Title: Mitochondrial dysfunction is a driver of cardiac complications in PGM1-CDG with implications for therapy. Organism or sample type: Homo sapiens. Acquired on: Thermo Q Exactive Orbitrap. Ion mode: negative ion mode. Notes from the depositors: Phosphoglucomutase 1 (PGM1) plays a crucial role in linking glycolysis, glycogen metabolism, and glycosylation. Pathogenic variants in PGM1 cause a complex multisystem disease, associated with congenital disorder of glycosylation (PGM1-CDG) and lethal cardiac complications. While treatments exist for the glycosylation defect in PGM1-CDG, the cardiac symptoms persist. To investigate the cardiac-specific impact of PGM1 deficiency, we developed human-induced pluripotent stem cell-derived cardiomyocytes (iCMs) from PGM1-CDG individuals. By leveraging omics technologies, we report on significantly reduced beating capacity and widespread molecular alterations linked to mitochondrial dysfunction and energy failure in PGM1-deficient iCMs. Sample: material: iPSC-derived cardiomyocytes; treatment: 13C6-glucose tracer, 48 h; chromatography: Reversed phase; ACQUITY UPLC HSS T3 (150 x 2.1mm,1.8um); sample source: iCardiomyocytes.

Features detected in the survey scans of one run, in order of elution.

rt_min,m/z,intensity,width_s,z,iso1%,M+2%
13.09,103.004,1.9e6,29,-,-,-
13.09,159.066,6.7e5,121,-,-,-
13.11,119.026,7.1e5,3,-,-,-
13.12,117.019,1.5e7,4,-,-,-
13.13,87.009,8.7e6,12,-,-,-
13.13,155.002,7.1e6,6,-,-,-
13.13,108.996,1.4e6,153,-,-,-
13.17,242.140,6.3e5,97,-,-,-
13.19,112.986,8.7e6,8,-,-,-
13.21,130.944,1.0e7,6,-,-,-
13.21,119.035,4.7e6,10,-,-,-
13.23,155.002,6.5e6,2,-,-,-
13.27,120.029,3.9e6,14,-,-,-
13.28,133.014,6.0e6,13,-,-,-
13.29,112.986,1.1e7,13,-,-,-
13.29,121.033,2.5e6,14,-,-,-
13.30,212.075,1.7e7,132,-,-,-
13.30,130.944,1.2e7,2,-,-,-
13.30,155.002,7.4e6,5,-,-,-
13.30,73.030,1.8e6,31,1,10,-
13.30,127.040,1.2e6,83,1,8,-
13.30,261.073,1.1e6,21,-,-,-
13.30,186.974,6.7e5,181,-,-,-
13.30,181.010,5.3e5,143,-,-,-
13.30,158.893,4.9e5,10,-,-,-
13.31,115.040,4.8e6,27,-,-,-
13.31,243.081,9.2e5,11,-,-,-
13.32,87.045,8.7e5,16,-,-,-
13.32,199.023,6.3e5,24,-,-,-
13.35,116.929,1.7e7,2,-,-,-
13.35,130.944,1.2e7,5,-,-,-
13.35,99.009,1.1e6,51,-,-,-
13.39,133.014,1.2e7,8,-,-,-
13.41,155.002,6.7e6,81,-,-,-
13.42,247.057,2.2e6,16,-,-,-
13.44,130.944,1.1e7,3,-,-,-
13.45,147.030,6.7e6,11,-,-,-
13.48,112.986,1.0e7,3,-,-,-
13.48,113.022,1.3e6,151,-,-,-
13.48,275.088,5.1e5,17,-,-,-
13.48,244.155,4.8e5,127,-,-,-
13.49,154.088,3.8e6,65,-,-,-
13.50,115.040,9.1e6,12,-,-,-
13.50,87.046,6.6e5,5,-,-,-
13.50,99.006,6.6e5,160,-,-,-
13.52,130.944,1.1e7,10,-,-,-
13.52,94.981,2.8e6,216,-,-,-
13.53,112.986,1.3e7,5,1,2,-
13.53,119.035,5.3e6,33,-,-,-
13.53,196.013,9.5e5,14,-,-,-
13.54,212.911,8.9e5,21,-,-,-
13.56,116.929,1.7e7,3,-,-,-
13.57,115.040,1.1e7,4,-,-,-
13.57,147.030,1.1e7,7,-,-,-
13.58,141.056,1.3e6,11,-,-,-
13.58,78.959,1.3e6,22,-,-,-
13.58,421.064,7.4e5,10,1,13,-
13.59,210.029,6.0e6,16,1,5,20
13.59,236.023,6.3e5,14,-,-,-
13.60,232.010,1.2e6,17,-,-,-
13.60,175.036,5.9e5,12,-,-,-
13.63,115.040,1.5e7,3,-,-,-
13.65,192.061,1.1e6,14,-,-,-
13.65,258.207,5.3e5,64,-,-,-
13.66,136.024,4.2e6,3,-,-,-
13.66,190.054,1.9e6,14,1,9,-
13.66,274.166,8.0e5,95,-,-,-
13.67,130.944,1.0e7,4,-,-,-
13.67,115.004,4.9e6,5,-,-,-
13.67,145.087,2.8e6,44,1,8,-
13.68,137.028,2.3e6,3,-,-,-
13.70,228.197,5.2e5,33,-,-,-
13.72,116.929,1.6e7,3,-,-,-
13.73,131.035,3.4e6,24,1,6,-
13.74,135.019,1.5e6,6,-,-,-
13.75,71.014,5.6e5,6,-,-,-
13.77,116.929,1.4e7,3,-,-,-
13.78,129.020,6.9e6,12,-,-,-
13.79,236.999,5.5e5,13,-,-,-
13.80,143.071,1.8e6,87,-,-,-
13.81,117.011,2.8e6,16,-,-,-
13.81,215.017,1.6e6,17,-,-,-
13.82,118.014,2.1e6,14,-,-,-
13.82,116.007,1.3e6,16,-,-,-
13.83,133.017,1.8e6,7,-,-,-
13.83,119.017,6.7e5,15,-,-,-
13.84,176.048,3.0e6,2,-,-,-
13.85,115.921,1.6e7,3,-,-,-
13.86,167.066,7.2e5,12,-,-,-
13.87,115.004,1.4e7,13,-,-,-
13.87,163.052,2.6e6,13,1,12,-
13.87,165.059,2.3e6,11,-,-,-
13.87,178.054,1.9e6,3,-,-,-
13.87,179.035,5.1e5,28,-,-,-
13.87,152.047,4.9e5,13,-,-,-
13.88,116.929,1.3e7,20,-,-,-
13.88,161.046,2.5e6,34,-,-,-
13.88,151.043,1.1e6,11,-,-,-
13.88,150.040,9.5e5,13,-,-,-
13.88,71.014,7.5e5,7,-,-,-
13.89,119.035,5.4e6,3,-,-,-
13.89,149.037,3.4e6,13,-,-,-
13.89,96.970,3.1e6,54,-,-,-
13.90,177.051,6.2e6,3,-,-,-
13.90,133.017,1.5e6,13,-,-,-
13.91,129.020,9.0e6,7,1,6,5
13.91,135.019,2.0e6,13,-,-,-
13.91,71.014,6.7e5,3,-,-,-
13.92,179.058,4.8e6,3,1,20,-
13.92,232.939,2.4e6,17,1,10,-
13.92,229.033,5.7e5,22,-,-,-
13.92,133.018,5.6e5,9,-,-,-
13.93,133.012,1.3e6,6,-,-,-
13.93,246.955,7.7e5,19,-,-,-
13.95,175.044,1.6e7,3,-,-,-
13.95,115.921,1.6e7,4,-,-,-
13.95,129.020,9.5e6,4,-,-,-
13.95,71.014,5.8e5,10,-,-,-
13.96,163.025,9.7e5,30,-,-,-
13.97,176.043,4.8e5,10,-,-,-
13.98,179.058,9.9e6,3,-,-,-
13.98,174.037,8.7e5,6,-,-,-
14.00,212.075,1.6e7,4,-,-,-
14.01,174.037,1.1e6,6,-,-,-
14.02,576.086,5.6e6,18,1,23,20
14.02,571.069,5.0e6,18,1,26,13
14.02,570.065,4.0e6,18,-,-,-
14.02,565.049,3.0e6,18,1,15,8
14.02,190.063,2.0e6,3,-,-,-
14.03,575.082,9.1e5,19,-,-,-
14.03,196.023,5.2e5,14,-,-,-
14.04,112.041,7.3e5,17,-,-,-
14.04,158.037,5.2e5,13,-,-,-
14.05,179.058,1.4e7,11,-,-,-
14.05,130.051,6.8e6,15,-,-,-
14.05,132.058,4.4e6,14,-,-,-
14.05,114.020,1.9e6,16,-,-,-
14.05,88.041,1.3e6,14,-,-,-
14.05,133.061,1.1e6,16,-,-,-
14.05,134.064,7.0e5,14,-,-,-
14.05,156.030,6.9e5,15,1,19,-
14.05,579.096,5.0e5,17,-,-,-
14.06,180.061,4.2e6,15,-,-,-
14.06,273.966,3.3e6,15,1,15,-
14.06,275.972,2.3e6,14,1,25,23
14.06,131.054,1.6e6,14,-,-,-
14.06,175.038,6.5e5,14,-,-,-
14.07,256.044,1.3e6,16,1,23,-
14.07,258.050,8.8e5,15,-,-,-
14.07,177.045,4.7e5,14,-,-,-
14.08,119.035,6.1e6,65,-,-,-
14.09,174.044,5.6e5,14,-,-,-
14.10,611.092,2.4e6,18,-,-,-
14.10,176.052,7.6e5,7,-,-,-
14.11,188.056,8.4e6,6,-,-,-
14.11,614.102,4.6e6,18,1,22,-
14.11,617.112,7.2e6,18,1,36,-
14.11,612.095,6.3e6,18,1,28,-
14.11,619.118,5.9e6,18,1,25,20
14.11,192.070,2.1e6,10,-,-,-
14.11,606.075,1.7e6,18,1,20,15
14.11,616.108,1.4e6,19,-,-,-
14.11,193.073,6.0e5,13,-,-,-
14.14,190.063,5.8e6,11,1,17,-
14.15,141.017,1.5e7,10,-,-,-
14.15,188.056,9.9e6,13,1,13,-
14.17,145.051,2.4e6,47,-,-,-
14.18,115.038,5.6e5,14,-,-,-
14.18,152.986,5.3e5,18,-,-,-
14.19,147.030,1.4e7,5,-,-,-
14.21,101.024,1.5e7,3,-,-,-
14.23,202.109,1.1e7,13,-,-,-
14.24,197.043,2.9e6,30,-,-,-
14.24,192.070,1.4e6,6,-,-,-
14.24,115.042,5.7e5,11,-,-,-
14.25,176.039,9.8e5,13,-,-,-
14.27,202.109,1.2e7,2,-,-,-
14.30,147.021,6.9e6,14,-,-,-
14.30,149.028,2.2e6,15,-,-,-
14.30,148.024,2.1e6,14,-,-,-
14.30,149.009,1.2e6,29,-,-,-
14.30,150.031,1.1e6,14,-,-,-
14.30,283.043,7.1e5,14,-,-,-
14.31,200.950,1.8e6,24,-,-,-
14.31,254.103,8.4e5,16,1,12,-
14.32,118.999,1.4e6,31,-,-,-
14.32,103.031,5.0e5,9,-,-,-
14.33,166.996,6.5e6,18,1,7,5
14.33,244.939,5.0e6,25,1,6,4
14.33,245.939,5.9e5,25,-,-,-
14.33,355.947,4.8e5,19,-,-,-
14.35,313.017,1.1e6,11,1,15,-
14.36,145.011,6.3e5,20,-,-,-
14.37,221.077,1.0e6,13,1,13,-
14.37,227.017,8.5e5,18,-,-,-
14.37,248.999,6.5e5,16,-,-,-
14.37,223.084,4.9e5,12,-,-,-
14.38,145.012,5.2e5,10,-,-,-
14.39,145.017,5.7e5,14,-,-,-
14.42,198.077,4.8e5,19,-,-,-
14.43,116.929,1.6e7,8,-,-,-
14.43,172.958,1.6e6,21,-,-,-
14.45,223.020,1.1e6,27,-,-,-
14.46,116.929,1.6e7,3,-,-,-
14.46,101.025,1.5e7,2,-,-,-
14.46,96.960,6.7e6,5,-,-,-
14.46,129.056,2.5e6,42,-,-,-
14.46,136.077,5.8e5,213,-,-,-
14.46,130.087,4.9e5,38,-,-,-
14.48,125.061,5.1e5,44,-,-,-
14.49,243.051,6.3e5,15,-,-,-
14.49,189.077,5.8e5,37,-,-,-
14.51,264.963,5.6e5,12,-,-,-
14.52,117.010,7.9e5,14,-,-,-
14.53,118.014,5.4e5,16,-,-,-
14.54,133.014,1.6e7,13,-,-,-
14.55,138.971,5.3e5,13,-,-,-
14.56,159.030,2.1e6,20,-,-,-
14.57,341.018,6.0e5,10,-,-,-
14.59,115.004,6.4e6,14,-,-,-
14.60,200.859,6.9e5,35,-,-,-
14.61,173.009,1.0e6,24,-,-,-
14.62,131.071,1.4e6,43,-,-,-
14.63,201.077,7.7e5,24,-,-,-
14.64,116.929,1.6e7,15,-,-,-
14.64,130.944,9.7e6,9,-,-,-
14.68,182.997,5.1e5,17,-,-,-
14.70,300.075,5.8e5,17,-,-,-
14.70,179.883,5.2e5,15,-,-,-
14.70,336.858,5.1e5,24,-,-,-
14.71,259.839,3.7e6,13,-,-,-
14.71,332.189,5.9e5,27,1,23,-
14.72,216.909,4.3e6,23,-,-,-
14.72,178.963,1.1e6,26,-,-,-
14.73,97.960,8.7e5,14,-,-,-
14.73,174.937,6.2e5,16,-,-,-
14.74,314.876,5.9e5,15,-,-,-
14.75,196.885,3.1e6,24,-,-,-
14.75,196.923,2.0e6,12,-,-,-
14.79,174.085,6.6e5,42,-,-,-
14.80,133.014,1.1e7,11,-,-,-
14.80,88.988,7.4e6,28,-,-,-
14.80,116.983,1.9e6,27,-,-,-
14.81,200.945,5.1e5,33,-,-,-
14.83,118.942,7.5e5,27,-,-,-
14.84,187.996,8.1e6,16,-,-,-
14.84,141.056,1.7e6,38,-,-,-
14.85,285.963,2.8e6,13,-,-,-
14.85,184.986,7.7e5,18,-,-,-
14.87,205.035,3.1e6,21,1,8,-
14.87,187.061,5.7e5,54,-,-,-
14.88,153.056,4.2e6,23,-,-,-
14.88,159.066,1.2e6,84,-,-,-
14.88,109.066,5.9e5,24,-,-,-
14.91,287.921,8.9e5,14,1,13,-
14.91,269.968,6.9e5,11,-,-,-
14.91,158.893,5.4e5,145,-,-,-
14.92,96.970,3.1e6,99,-,-,-
14.92,172.001,2.4e6,12,-,-,-
14.92,113.061,1.3e6,34,-,-,-
14.94,271.926,5.0e5,9,-,-,-
14.95,302.033,5.1e5,20,-,-,-
14.96,260.150,5.9e5,92,-,-,-
14.97,130.944,1.0e7,6,-,-,-
14.97,156.067,1.1e6,41,-,-,-
14.97,188.913,4.8e5,17,-,-,-
14.98,284.111,5.8e5,19,-,-,-
14.99,214.181,5.1e6,66,1,13,-
14.99,127.077,4.7e6,113,-,-,-
14.99,171.066,1.2e6,46,-,-,-
15.00,119.035,4.7e6,3,-,-,-
15.03,280.158,1.7e6,28,-,-,-
15.04,133.014,1.1e7,6,-,-,-
15.04,155.072,8.2e6,43,1,9,-
15.04,173.082,7.2e6,42,-,-,-
15.04,111.082,4.6e6,41,1,8,-
15.04,147.030,3.3e6,51,-,-,-
15.04,226.145,1.7e6,95,-,-,-
15.04,108.996,1.3e6,50,-,-,-
15.04,129.092,9.2e5,33,-,-,-
15.08,169.012,7.0e5,50,-,-,-
15.11,133.014,8.7e6,6,-,-,-
15.12,145.062,5.6e5,56,-,-,-
15.12,177.041,5.6e5,24,-,-,-
15.13,130.944,1.1e7,3,-,-,-
15.13,200.129,1.5e6,42,1,13,-
15.13,113.022,1.4e6,57,-,-,-
15.18,145.087,9.0e6,8,-,-,-
15.19,130.944,1.1e7,3,-,-,-
15.19,185.009,3.2e6,19,-,-,-
15.21,172.958,1.9e6,37,-,-,-
15.22,186.974,5.0e5,37,-,-,-
15.23,145.087,1.3e7,3,-,-,-
15.23,178.973,4.7e5,52,-,-,-
15.27,161.082,7.6e5,38,-,-,-
15.28,145.087,1.6e7,8,-,-,-
15.28,130.944,1.2e7,17,-,-,-
15.28,175.098,8.3e6,35,1,9,-
15.28,115.040,6.7e6,105,-,-,-
15.28,227.090,4.8e5,33,-,-,-
15.29,99.006,6.8e5,55,-,-,-
15.32,223.020,1.5e6,52,-,-,-
15.34,352.158,6.1e5,34,-,-,-
15.40,119.035,5.0e6,15,-,-,-
15.42,165.019,5.2e5,21,-,-,-
15.42,185.082,4.7e5,70,-,-,-
15.45,143.035,1.1e7,6,-,-,-
15.48,143.035,1.2e7,5,-,-,-
15.49,130.944,1.2e7,12,-,-,-
15.50,175.016,9.8e5,4,-,-,-
15.54,175.016,1.4e6,2,-,-,-
15.55,145.087,1.6e7,18,1,8,1
15.59,130.023,6.7e5,18,-,-,-
15.59,174.013,5.9e5,18,-,-,-
15.60,177.023,6.5e5,16,-,-,-
15.62,193.026,1.3e6,5,-,-,-
15.62,286.238,5.8e5,55,-,-,-
15.62,249.023,4.7e5,13,-,-,-
15.63,129.019,2.5e6,23,-,-,-
15.63,85.030,8.0e5,100,-,-,-
15.64,173.009,7.1e6,20,-,-,-
15.65,200.093,3.4e6,27,1,10,-
15.67,143.035,1.5e7,8,-,-,-
15.67,99.045,3.5e6,26,-,-,-
15.67,193.026,2.5e6,3,-,-,-
15.69,191.020,5.1e6,5,-,-,-
15.69,195.033,1.2e6,5,-,-,-
15.70,144.038,8.5e5,27,-,-,-
15.71,208.134,2.7e6,102,-,-,-
15.71,186.114,1.3e6,33,1,10,-
15.71,210.150,7.2e5,76,-,-,-
15.75,116.929,1.7e7,11,-,-,-
15.75,431.039,2.1e6,20,-,-,-
15.75,338.988,7.3e5,23,-,-,-
15.77,141.017,1.7e7,3,-,-,-
15.77,426.022,1.8e6,20,1,12,-
15.77,344.005,8.4e5,18,-,-,-
15.78,130.944,1.1e7,5,-,-,-
15.78,345.008,1.0e7,18,-,-,-
15.78,366.990,1.1e6,28,-,-,-
15.78,432.042,6.1e5,16,1,36,15
15.79,119.035,5.4e6,43,-,-,-
15.82,194.030,4.4e6,5,-,-,-
15.82,196.037,4.3e6,5,1,17,-
15.83,141.017,1.7e7,55,-,-,-
15.89,194.030,9.5e6,5,-,-,-
15.89,196.036,9.1e6,5,-,-,-
15.89,175.061,4.5e6,3,-,-,-
15.89,99.082,6.6e5,69,-,-,-
15.91,195.033,1.7e7,6,-,-,-
15.94,194.030,1.1e7,3,-,-,-
15.94,197.040,2.8e6,20,-,-,-
15.95,195.033,1.7e7,9,-,-,-
15.95,196.036,1.1e7,16,1,3,2
15.95,268.119,6.7e6,28,1,14,-
15.95,111.009,2.9e6,25,-,-,-
15.95,114.019,7.6e5,18,-,-,-
15.95,115.022,5.7e5,19,-,-,-
15.97,121.030,7.8e6,9,-,-,-
15.97,112.012,1.4e6,21,-,-,-
15.99,113.016,1.4e6,20,-,-,-
16.00,130.944,1.0e7,6,-,-,-
16.03,121.030,1.1e7,3,1,8,-
16.09,175.061,1.3e7,24,1,8,-
16.09,130.944,1.1e7,6,-,-,-
16.10,184.098,5.9e5,97,-,-,-
16.22,116.929,1.7e7,3,-,-,-
16.28,155.002,4.0e6,15,-,-,-
16.29,119.035,5.2e6,5,-,-,-
16.30,100.934,5.6e6,193,-,-,-
16.31,193.026,1.1e7,9,-,-,-
16.31,116.921,3.8e6,209,-,-,-
16.31,172.098,3.7e6,39,1,8,-
16.31,170.119,2.4e6,141,-,-,-
16.31,131.071,1.8e6,43,1,6,-
16.34,288.181,2.1e6,102,-,-,-
16.36,119.035,4.9e6,4,-,-,-
16.43,151.040,6.3e6,17,1,8,-
16.43,100.934,5.6e6,5,-,-,-
16.46,100.934,6.0e6,4,-,-,-
16.51,119.035,5.0e6,10,-,-,-
16.52,159.103,1.4e7,8,-,-,-
16.53,100.934,6.0e6,3,-,-,-
16.54,155.002,3.4e6,256,-,-,-
16.58,119.035,5.5e6,3,-,-,-
16.58,270.134,1.9e6,53,1,13,-
16.61,198.114,1.7e6,74,-,-,-
16.61,180.103,5.8e5,70,-,-,-
16.63,130.944,1.4e7,51,-,-,-
16.63,100.934,6.3e6,8,-,-,-
16.63,119.035,5.0e6,3,-,-,-
16.69,157.087,9.2e6,44,-,-,-
16.70,155.072,9.2e6,9,-,-,-
16.71,119.035,4.8e6,6,-,-,-
16.72,158.090,7.9e5,44,-,-,-
16.73,116.929,1.7e7,4,-,-,-
16.76,100.934,6.1e6,3,-,-,-
16.78,369.275,5.7e5,47,1,24,-
16.81,187.098,3.9e6,79,-,-,-
16.81,352.158,8.9e5,78,1,15,-
